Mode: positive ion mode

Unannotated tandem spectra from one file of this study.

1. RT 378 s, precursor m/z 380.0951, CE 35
204.0113=100% 204.9828=2% 204.9710=2%

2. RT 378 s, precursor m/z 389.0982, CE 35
314.0523=100% 213.0596=64% 213.0466=27% 315.0789=22% 239.0400=18%
315.0554=12% 372.1037=7% 214.0630=7% 212.0966=6% 347.9594=6%

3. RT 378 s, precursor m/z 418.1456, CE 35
182.0743=100% 242.0249=6% 236.9830=6% 183.0880=5% 358.1251=4%
242.0092=3% 236.9676=3% 358.0965=2% 403.0680=2% 183.0778=2%

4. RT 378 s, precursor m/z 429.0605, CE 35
234.0133=100% 377.0842=90% 348.0505=84% 386.0373=72% 360.1068=71%
341.0919=69% 386.0860=62% 349.0539=60% 208.0328=60% 390.0634=53%

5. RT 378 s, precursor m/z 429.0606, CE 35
359.0750=100% 403.0620=20% 349.0541=14% 386.0873=11% 226.0442=11%
403.0959=8% 411.0653=8% 234.0135=7% 253.0281=7% 349.0276=7%

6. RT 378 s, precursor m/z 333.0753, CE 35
201.0329=100% 169.0066=14% 221.0920=9% 202.0700=7% 253.0029=5%
202.0367=5% 316.1533=3% 314.0848=2% 317.1623=2% 315.9943=2%

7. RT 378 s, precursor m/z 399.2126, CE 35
169.1335=100% 223.0942=16% 381.1151=9% 170.1369=6% 318.8453=6%
381.2019=6% 319.9829=6% 300.8344=6% 300.1441=5% 267.0921=4%

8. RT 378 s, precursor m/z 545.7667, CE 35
204.0866=100% 529.3731=30% 186.0760=24% 315.1483=12% 444.2268=11%
536.2105=10% 369.0654=8% 382.0441=8% 205.0901=7% 536.7120=6%

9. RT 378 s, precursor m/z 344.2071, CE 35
165.0910=100% 147.0805=82% 267.1227=70% 169.1336=55% 326.1045=34%
326.0108=32% 285.1331=30% 109.0649=24% 327.2018=24% 119.0856=20%

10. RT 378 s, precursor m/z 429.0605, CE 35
385.0521=100% 359.0747=80% 386.0689=78% 386.0374=64% 252.0076=61%
403.0617=36% 390.0633=21% 386.0893=19% 360.1067=18% 341.0919=18%

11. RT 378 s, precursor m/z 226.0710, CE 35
151.0390=100% 152.0423=6% 209.1284=2% 208.0969=1%

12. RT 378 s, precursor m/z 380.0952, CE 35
204.0479=100%

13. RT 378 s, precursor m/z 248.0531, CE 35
231.0684=100% 201.1234=78% 229.1181=33% 230.1032=30% 130.0499=21%
191.0591=18% 225.0086=16% 136.0757=14% 222.0185=12% 206.9977=11%

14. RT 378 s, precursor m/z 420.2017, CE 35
244.1759=100% 244.1598=46% 245.1631=2% 133.0669=2% 227.1485=1%
201.1318=1% 202.1353=1% 145.0672=1% 157.0676=1% 215.1481=1%

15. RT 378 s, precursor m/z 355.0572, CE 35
223.0148=100% 311.0681=6% 179.0339=5% 224.0187=5% 326.9473=3%
310.0603=3% 310.1763=3% 180.1019=2% 180.0654=2% 275.8890=2%

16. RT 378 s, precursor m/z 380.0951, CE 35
204.0007=100% 204.9462=3%

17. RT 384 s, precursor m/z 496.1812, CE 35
320.1075=100% 321.0520=12% 182.1390=3% 182.0979=3%

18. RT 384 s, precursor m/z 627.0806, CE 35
396.0601=100% 547.1233=33% 476.0171=23% 465.0273=13% 397.0634=11%
553.2613=7% 414.0702=5% 451.0488=4% 450.9882=3% 548.1276=3%

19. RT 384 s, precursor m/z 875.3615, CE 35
422.1919=100% 423.2320=17% 274.0997=14% 658.2696=13% 423.1947=10%
585.2958=9% 658.1990=9% 366.1522=8% 292.1112=8% 274.0804=7%

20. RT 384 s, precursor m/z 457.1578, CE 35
292.1111=100% 376.1138=27% 219.1388=23% 367.1387=13% 275.1025=13%
312.1210=11% 293.1144=10% 197.0485=9% 219.1253=9% 367.1088=9%

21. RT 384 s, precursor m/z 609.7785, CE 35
601.2994=100% 525.2673=93% 600.7382=90% 601.2350=69% 525.2165=64%
595.8079=33% 601.7986=29% 595.7475=23% 596.3094=22% 601.7342=20%

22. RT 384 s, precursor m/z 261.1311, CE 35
182.0863=100% 132.1050=20% 245.1004=16% 245.0840=15% 202.1500=12%
202.1376=12% 86.0981=8% 244.1109=6% 244.1259=6% 244.0895=4%

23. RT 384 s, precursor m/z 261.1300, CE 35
182.0813=100% 245.0929=12% 132.1021=9% 183.0847=8% 164.9206=8%
202.1440=8% 244.0968=4% 86.0966=3% 126.0221=3% 108.0446=3%

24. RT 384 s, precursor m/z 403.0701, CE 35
281.0412=100% 299.0525=24% 239.0285=14% 299.0308=13% 237.0491=12%
219.0378=11% 341.0805=10% 385.2202=10% 209.1065=10% 282.0444=8%

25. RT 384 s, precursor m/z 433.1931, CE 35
302.0981=100% 415.1824=38% 258.1120=29% 334.9715=26% 284.0872=23%
352.9823=17% 257.1291=13% 414.8935=12% 397.1714=12% 257.1005=9%

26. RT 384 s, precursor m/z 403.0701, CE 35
239.0287=100% 237.0493=85% 341.0807=76% 219.0380=57% 282.0444=52%
299.0525=44% 341.0541=43% 299.0310=40% 237.0340=39% 219.0244=35%

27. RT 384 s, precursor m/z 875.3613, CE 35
657.1950=100% 366.1517=65% 423.2319=31% 274.0994=26% 658.2692=23%
423.1946=19% 585.2956=16% 658.1987=16% 366.1222=16% 292.1109=13%

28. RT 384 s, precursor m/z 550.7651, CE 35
513.2483=100% 442.2295=60% 513.7498=46% 499.2508=45% 499.7525=25%
541.7591=20% 463.7141=17% 443.2320=13% 504.2432=11% 514.2511=10%

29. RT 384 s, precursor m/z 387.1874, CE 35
272.1240=100% 244.1290=17% 211.0941=10% 212.0376=10% 211.1075=9%
193.0720=8% 315.1484=7% 211.1437=7% 369.8530=7% 273.1276=7%

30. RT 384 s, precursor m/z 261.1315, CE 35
182.0862=100% 182.0759=90% 132.1049=15% 86.0977=4% 244.1256=2%
245.0848=2%

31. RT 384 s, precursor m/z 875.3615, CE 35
657.2657=100% 423.2318=21% 274.0994=18% 658.2695=16% 657.1953=16%
423.1945=13% 585.2955=13% 658.1988=11% 366.1518=11% 274.0803=9%

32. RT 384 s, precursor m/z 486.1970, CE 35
310.1513=100% 251.0979=6% 251.0812=3% 149.0622=3% 311.1776=1%

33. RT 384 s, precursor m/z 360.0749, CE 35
184.0426=100% 342.0641=22% 245.0897=8% 142.0321=7% 185.0808=7%
318.0625=6% 185.0463=6% 184.0965=6% 183.1126=5% 183.1492=5%

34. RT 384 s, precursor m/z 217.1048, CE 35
200.0917=100% 172.0970=99% 198.1126=63% 156.0808=47% 176.9720=29%
72.0810=26% 194.9740=25% 200.0707=24% 193.9893=20% 182.0448=20%

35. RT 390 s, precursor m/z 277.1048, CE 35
231.1127=100% 260.1395=33% 259.1065=14% 232.1165=10% 233.0697=7%
114.1026=6% 217.1334=5% 115.0865=4% 259.0107=4% 147.0440=4%

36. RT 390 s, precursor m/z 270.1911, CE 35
239.1487=100% 240.1521=8% 247.9977=6% 229.9871=3% 253.1180=2%
181.9727=2% 252.0855=2% 254.1026=1% 211.0963=1% 253.9937=1%

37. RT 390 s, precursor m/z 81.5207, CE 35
79.0181=100% 70.0126=39% 56.9651=13% 61.0076=7%

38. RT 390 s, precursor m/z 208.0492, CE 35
178.0387=100% 156.0437=64% 165.0491=59% 187.0439=49% 199.0439=9%
157.0335=6% 132.0256=5% 166.0387=4% 184.9531=4% 161.0962=3%

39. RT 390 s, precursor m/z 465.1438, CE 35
274.0996=100% 384.1309=55% 447.0582=50% 292.1112=39% 384.0994=33%
447.0971=26% 447.0189=24% 422.2288=24% 387.0506=22% 292.0902=19%

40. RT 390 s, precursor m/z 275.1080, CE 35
218.1012=100% 218.1150=100% 196.0403=17% 196.0288=15% 218.0550=7%
216.1608=6% 178.2281=4% 173.0827=2% 173.0744=1%

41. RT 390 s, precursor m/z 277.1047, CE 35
231.1126=100% 190.0949=14% 259.1069=14% 233.0695=10% 232.1164=9%
259.0108=5% 191.0790=4% 232.9926=4% 259.9971=3% 185.1071=3%

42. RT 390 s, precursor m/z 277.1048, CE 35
190.0951=100% 231.1128=58% 191.0791=28% 236.1005=19% 259.0109=13%
208.9896=11% 260.1010=11% 259.1064=9% 217.0528=9% 236.0258=6%

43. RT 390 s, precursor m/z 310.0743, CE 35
230.1175=100% 231.1209=9% 287.9622=2% 166.0838=2% 269.9515=2%
292.0813=1% 292.1172=1% 136.0617=1% 291.0711=1% 173.0297=1%

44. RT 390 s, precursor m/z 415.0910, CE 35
353.1023=100% 245.0394=95% 337.0702=22% 287.0520=21% 398.0979=19%
371.1141=17% 337.0440=12% 356.0851=12% 398.0649=12% 371.0838=10%

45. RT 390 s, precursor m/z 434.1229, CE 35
198.0583=100% 374.0904=12% 199.0618=6% 302.0978=5% 258.1119=4%
301.1044=3% 258.0788=3% 156.0477=3% 415.1815=2% 229.0721=2%

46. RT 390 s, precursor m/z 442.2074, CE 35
424.1964=100% 425.1994=11% 363.0629=11% 266.1018=9% 248.1645=9%
266.1749=8% 205.1223=7% 362.0897=7% 267.1205=7% 323.1212=5%

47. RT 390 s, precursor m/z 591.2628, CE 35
582.2571=100% 577.2650=60% 582.7583=46% 577.7662=38% 527.2333=35%
462.7118=30% 558.2625=19% 573.3990=18% 542.7357=17% 527.7348=16%

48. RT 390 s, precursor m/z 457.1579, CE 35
376.1446=100% 292.1113=39% 274.0997=26% 219.1391=13% 367.1388=9%
275.1027=8% 312.1212=8% 293.1145=6% 219.1255=6% 197.0486=6%

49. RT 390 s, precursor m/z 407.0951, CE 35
231.0628=100% 330.9641=9% 232.0667=7% 312.9537=5% 232.0967=4%
397.8282=3% 230.1178=2% 398.1626=2% 308.9929=2% 231.1220=1%

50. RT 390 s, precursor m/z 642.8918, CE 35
623.6807=100% 623.8813=75% 623.4807=72% 624.0818=48% 629.9580=38%
629.6234=31% 620.0780=25% 624.2836=24% 630.2919=15% 620.2798=15%

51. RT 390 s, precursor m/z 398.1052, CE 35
222.0737=100% 223.0772=6% 223.0941=1% 204.0633=1%

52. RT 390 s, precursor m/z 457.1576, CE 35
274.0996=100% 376.1445=33% 219.1389=18% 367.1387=12% 275.1025=11%
312.1211=11% 293.1143=8% 219.1253=8% 367.1089=7% 197.0485=7%

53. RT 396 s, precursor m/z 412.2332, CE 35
331.9487=100% 394.2224=87% 237.0736=48% 337.0003=38% 355.0109=31%
236.0911=28% 345.9961=24% 394.0186=23% 236.1287=20% 267.9903=19%

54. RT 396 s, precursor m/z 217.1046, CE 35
136.0757=100% 200.1281=58% 147.0440=32% 198.0220=32% 137.0790=30%
93.0573=25% 100.0757=20% 198.1127=20% 174.0219=19% 85.0284=13%

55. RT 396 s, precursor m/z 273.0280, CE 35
245.0331=100% 227.0226=85% 174.9911=19% 239.1488=14% 196.1120=14%
255.0971=12% 198.0549=12% 129.0659=12% 230.0107=10% 254.1017=10%

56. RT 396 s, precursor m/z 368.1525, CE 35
182.1212=100% 350.1471=7% 183.1245=6% 304.1409=6% 263.1097=6%
320.1592=6% 192.0694=5% 350.1188=4% 150.0938=4% 235.1135=3%

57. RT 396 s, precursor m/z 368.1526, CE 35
350.1470=100% 263.1098=83% 320.1592=81% 304.1411=77% 183.1246=75%
192.0695=63% 350.1187=58% 235.1136=48% 150.0940=45% 320.1350=45%

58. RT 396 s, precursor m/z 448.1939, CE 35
406.1866=100% 302.1333=84% 301.1275=70% 430.1993=63% 406.1520=62%
319.1610=51% 302.1115=46% 430.1618=39% 284.1223=36% 319.1369=28%

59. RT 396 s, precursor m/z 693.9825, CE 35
589.2746=100% 589.6087=87% 315.1298=74% 589.9429=43% 641.7862=42%
244.0927=35% 645.2565=34% 399.6904=31% 642.2880=25% 556.2356=24%

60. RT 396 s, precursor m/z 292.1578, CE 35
233.0841=100% 103.0576=73% 131.0525=9% 230.1386=7% 85.0284=6%
234.0875=6% 163.0787=5% 133.0317=4% 149.0630=3% 130.0862=3%

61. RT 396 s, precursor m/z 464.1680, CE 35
214.0628=100% 408.1052=67% 390.0949=18% 350.2183=16% 385.0705=16%
270.1254=15% 288.1370=15% 306.0317=10% 446.1565=9% 215.0663=8%

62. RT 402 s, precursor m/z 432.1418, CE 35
256.1095=100% 200.0472=92% 376.0792=68% 182.0367=28% 388.0350=23%
317.1107=18% 387.0273=13% 414.1863=11% 255.9992=9% 335.0322=7%

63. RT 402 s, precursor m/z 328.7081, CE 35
171.1162=100% 244.1631=95% 251.1344=64% 276.1744=44% 272.1738=36%
251.1176=30% 143.1203=25% 276.1551=23% 121.1029=17% 272.1548=16%

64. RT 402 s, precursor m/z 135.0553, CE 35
105.9682=100% 107.0084=1%

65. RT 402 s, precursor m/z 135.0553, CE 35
106.0070=100%

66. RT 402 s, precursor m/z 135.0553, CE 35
105.9963=100%

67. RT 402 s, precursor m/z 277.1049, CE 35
231.1128=100% 128.0706=48% 259.0262=22% 259.1067=15% 247.1078=13%
233.0699=12% 232.1171=9% 260.1139=9% 231.0314=9% 259.1299=7%

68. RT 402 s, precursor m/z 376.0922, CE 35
243.9914=100% 244.9854=9% 358.0779=2% 319.0850=2%

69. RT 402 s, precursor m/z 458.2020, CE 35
440.1696=100% 440.1487=53% 439.1513=27% 441.2110=19% 439.1124=17%
441.1729=13% 441.1503=7% 264.1662=6% 282.1236=4% 281.1209=4%

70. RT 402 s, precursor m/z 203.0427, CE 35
146.0212=100% 160.9644=88% 178.9749=17% 184.0968=17% 126.0549=11%
157.1011=11% 162.9646=11% 186.0760=10% 85.0284=10% 100.0757=10%

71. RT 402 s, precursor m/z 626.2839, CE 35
553.2614=100% 383.1925=32% 568.7517=31% 554.2644=24% 590.7647=17%
569.2531=16% 617.2781=14% 540.2411=13% 483.7173=12% 286.1398=11%

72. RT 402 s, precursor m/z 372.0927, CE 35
196.0604=100% 197.0807=37% 121.0285=15% 196.0965=11% 197.0648=8%
355.0883=5% 199.0213=4% 349.9858=4% 195.1127=4% 354.0824=3%

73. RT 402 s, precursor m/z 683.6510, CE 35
603.3041=100% 603.8056=59% 672.3040=27% 588.2863=24% 671.9713=22%
645.9699=22% 588.6206=21% 645.6354=19% 549.9441=19% 604.3068=18%

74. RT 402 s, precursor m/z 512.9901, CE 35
504.4783=100% 504.7284=83% 504.2306=48% 504.9785=39% 487.9228=16%
488.2573=14% 337.0528=14% 505.2287=14% 394.0742=14% 493.9739=12%

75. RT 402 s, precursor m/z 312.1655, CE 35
267.1076=100% 221.1020=39% 288.9883=13% 180.0880=9% 186.0195=9%
288.9006=8% 169.0972=6% 268.1110=6% 289.9802=5% 141.1023=5%

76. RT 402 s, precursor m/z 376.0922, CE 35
245.0591=100% 245.0830=48% 245.0417=26% 200.0727=23% 358.1727=18%
358.1443=11% 316.9853=10% 200.0610=9% 334.9961=8% 217.0868=8%

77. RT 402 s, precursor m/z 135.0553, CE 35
105.9405=100%

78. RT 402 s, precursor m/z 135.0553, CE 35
105.9526=100% 106.9784=2%

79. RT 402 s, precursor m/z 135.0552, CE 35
105.9069=100%

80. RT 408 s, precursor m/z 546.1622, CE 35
426.2121=100% 427.2156=17% 529.3734=14% 369.9291=11% 466.8630=5%
387.9341=5% 448.1934=4% 522.4770=3% 364.8261=3% 465.9437=2%

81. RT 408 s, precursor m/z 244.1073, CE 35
156.0913=100% 203.0815=8% 157.0944=1%

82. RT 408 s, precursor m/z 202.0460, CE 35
178.9975=100% 180.0002=16% 86.0979=11% 128.1098=8% 145.1370=7%
160.9686=7% 180.0106=6% 183.0702=6% 142.1259=5% 184.0478=5%

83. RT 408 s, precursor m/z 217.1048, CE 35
194.0111=100% 210.0439=58% 194.9980=53% 212.9846=50% 198.1126=39%
194.9740=29% 193.9905=24% 200.1280=19% 176.0005=19% 176.0709=16%

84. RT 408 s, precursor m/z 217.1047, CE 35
194.9740=100% 198.1125=93% 212.9846=77% 172.1334=47% 200.1283=46%
200.0708=44% 194.9972=40% 193.9903=33% 189.1023=31% 172.0757=25%

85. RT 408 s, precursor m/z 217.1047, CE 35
144.0808=100% 182.0448=36% 176.0706=23% 199.0710=22% 200.1644=15%
194.9741=14% 198.1128=13% 171.0917=13% 173.1073=13% 148.0039=12%

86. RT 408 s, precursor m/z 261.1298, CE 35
182.0759=100% 132.1049=4% 108.0465=3% 243.1268=2% 86.0978=2%
244.1248=2% 244.0890=1% 243.1410=1% 167.0615=1% 197.1238=1%

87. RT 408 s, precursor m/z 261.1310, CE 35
182.0862=100% 183.0897=6% 183.0792=5% 240.0099=4% 240.0256=4%
164.9248=4% 222.0140=3% 222.0002=3% 132.1049=2% 108.0467=2%

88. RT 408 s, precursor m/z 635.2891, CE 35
383.1924=100% 577.7569=92% 626.2833=59% 440.2138=46% 578.2583=46%
568.7515=44% 286.1397=43% 541.2616=40% 549.2463=36% 617.4254=30%

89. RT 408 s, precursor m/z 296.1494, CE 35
85.0267=100% 107.0513=78% 135.0405=74% 121.0310=48% 238.0868=35%
238.0713=35% 144.1055=28% 254.9736=21% 254.9909=19% 273.0018=17%

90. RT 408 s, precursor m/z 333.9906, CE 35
333.9901=100% 315.9795=52% 316.1753=49% 293.0443=19% 210.0059=16%
306.0282=7% 157.0499=6% 316.0833=6% 316.9821=5% 236.0233=5%

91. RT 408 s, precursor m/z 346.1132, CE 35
107.0504=100% 153.0572=91% 293.0740=63% 131.0511=54% 286.1730=52%
170.0843=49% 152.0593=42% 311.0854=37% 293.0531=34% 202.1118=32%

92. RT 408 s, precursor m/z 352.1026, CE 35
176.0272=100% 177.0083=8% 333.0537=1%

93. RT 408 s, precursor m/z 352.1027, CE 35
177.0774=100% 108.0457=30% 148.0781=14% 175.0402=7% 199.0255=5%
334.9493=5% 317.0599=5% 294.1055=3% 294.0855=3% 178.0611=3%

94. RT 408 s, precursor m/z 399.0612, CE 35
355.0831=100% 342.0507=58% 355.0548=56% 193.0326=47% 284.0788=39%
283.1345=25% 330.1055=24% 193.0213=20% 284.0586=20% 285.0784=17%

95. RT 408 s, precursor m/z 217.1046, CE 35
200.1645=100% 144.0808=32% 182.0447=16% 185.0014=16% 194.9739=13%
176.0706=12% 198.1127=11% 212.9845=11% 199.0709=11% 200.0709=7%

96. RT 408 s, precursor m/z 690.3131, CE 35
681.3192=100% 652.7965=34% 511.2510=33% 682.3234=24% 653.2979=17%
671.3105=13% 654.7939=12% 414.1980=11% 512.2539=10% 655.2958=8%

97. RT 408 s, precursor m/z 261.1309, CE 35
182.0811=100% 132.1019=13% 197.1283=10% 123.0665=10% 243.1339=9%
244.0961=6% 86.0965=5% 244.1180=4% 244.0629=3% 136.0756=3%

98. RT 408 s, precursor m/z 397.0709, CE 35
327.1017=100% 353.0809=50% 236.0231=47% 218.0125=24% 309.0912=16%
192.0333=16% 397.0709=14% 328.1049=12% 254.0337=10% 340.0494=8%

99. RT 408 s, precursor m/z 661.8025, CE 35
624.2983=100% 454.2293=28% 625.3014=27% 626.2827=14% 652.7965=13%
568.7518=9% 357.1768=8% 626.7847=8% 617.2779=8% 653.2980=7%

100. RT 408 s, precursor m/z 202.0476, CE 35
179.0029=100% 179.9956=11% 86.0966=11% 160.9645=10% 145.1337=9%
128.1071=8% 188.9985=8% 160.9922=6% 184.0430=6% 142.1228=6%
